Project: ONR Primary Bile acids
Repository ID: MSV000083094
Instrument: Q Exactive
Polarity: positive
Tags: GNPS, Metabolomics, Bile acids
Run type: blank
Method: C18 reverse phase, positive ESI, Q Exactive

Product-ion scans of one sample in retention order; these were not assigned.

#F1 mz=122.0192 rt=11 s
{62.9295, 8} {72.9374, 8} {78.9972, 3} {79.0180, 3} {79.0545, 1} {88.0234, 2} {90.9478, 5} {97.0077, 24} {99.0034, 5} {104.0086, 2} {116.9661, 6} {120.0238, 1} {122.0193, 100}

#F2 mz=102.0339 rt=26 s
{56.9653, 8} {58.0657, 4} {71.9522, 6} {78.9972, 11} {84.0445, 8} {84.9598, 31} {97.0077, 100}

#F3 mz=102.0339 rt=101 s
{56.9653, 13} {58.0656, 4} {71.9522, 9} {74.0604, 4} {78.9971, 10} {84.0446, 6} {84.9598, 42} {97.0077, 100}

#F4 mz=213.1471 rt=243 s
{53.0552, 5} {88.0758, 18} {119.0455, 4} {122.8384, 4} {129.0481, 6} {131.9300, 24} {141.0005, 8} {145.0427, 9} {148.9690, 7} {149.9405, 79} {150.8610, 4} {157.8398, 5} {213.1456, 100}

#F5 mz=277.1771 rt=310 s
{58.9689, 5} {68.9178, 5} {272.8544, 11} {277.1775, 100}

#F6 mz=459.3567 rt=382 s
{116.1106, 4} {182.1634, 3} {189.8940, 4} {267.9043, 4} {370.2129, 4} {375.4311, 4} {402.9597, 4} {432.2352, 4} {459.3567, 100}

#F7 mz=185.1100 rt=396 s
{84.9600, 100} {102.9703, 32} {114.9563, 10} {115.9635, 5} {120.9654, 22} {120.9806, 9} {121.9666, 8} {122.9950, 5} {132.9662, 4} {134.0129, 8} {135.9144, 4} {143.9976, 8} {153.1337, 5} {162.0074, 38} {180.0183, 6}

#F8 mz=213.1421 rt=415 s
{90.9034, 8} {131.9301, 27} {145.0432, 5} {148.9439, 6} {148.9691, 16} {149.9406, 100} {167.9512, 8} {172.9567, 5} {213.1423, 16}

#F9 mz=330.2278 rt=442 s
{153.0035, 9} {155.0191, 19} {171.0142, 100} {172.0134, 5} {223.1186, 9} {239.1133, 27} {307.2128, 17}

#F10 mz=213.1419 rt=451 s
{90.9034, 9} {121.9578, 4} {131.9301, 23} {145.0431, 5} {148.9436, 6} {148.9689, 17} {149.9406, 100} {167.9512, 10} {172.9567, 6} {213.1423, 13}

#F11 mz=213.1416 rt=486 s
{90.9032, 9} {121.9571, 4} {129.0481, 5} {131.9299, 28} {145.0431, 5} {148.9433, 8} {148.9690, 9} {149.9406, 100} {167.9510, 11} {172.9567, 6} {195.1315, 5} {213.1423, 18}

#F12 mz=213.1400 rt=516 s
{83.0856, 4} {88.0758, 7} {90.9033, 8} {129.0480, 11} {131.9299, 27} {145.0425, 14} {148.9436, 9} {149.9405, 100} {167.9515, 10} {172.9565, 7} {195.1314, 11} {213.1417, 52}

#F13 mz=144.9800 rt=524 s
{62.9295, 18} {103.9556, 11} {121.9662, 100}

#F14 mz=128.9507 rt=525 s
{55.9349, 8} {59.9307, 8} {77.0014, 4} {85.0070, 14} {86.0065, 100} {95.0118, 25} {98.0136, 9} {111.9685, 28} {112.9669, 15} {118.9675, 11} {128.9512, 9}

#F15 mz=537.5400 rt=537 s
{65.0439, 5} {180.2191, 6} {281.2953, 10} {282.2788, 100} {299.3037, 13}

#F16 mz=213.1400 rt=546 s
{83.0858, 5} {88.0758, 11} {90.9032, 6} {129.0476, 14} {131.9301, 27} {145.0428, 19} {149.9405, 100} {167.9514, 12} {172.9570, 10} {195.1311, 16} {197.1110, 4} {213.1419, 70}

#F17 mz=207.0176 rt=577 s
{115.9642, 100} {133.9747, 51} {165.9911, 7} {184.0016, 19}

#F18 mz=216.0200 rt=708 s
{148.9772, 12} {160.9773, 6} {162.9928, 11} {164.9910, 5} {193.0034, 100} {216.0197, 8}

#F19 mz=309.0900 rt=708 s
{121.9663, 4} {227.0353, 14} {228.0194, 13} {229.0146, 12} {268.0617, 100} {269.0656, 5} {309.0881, 13}
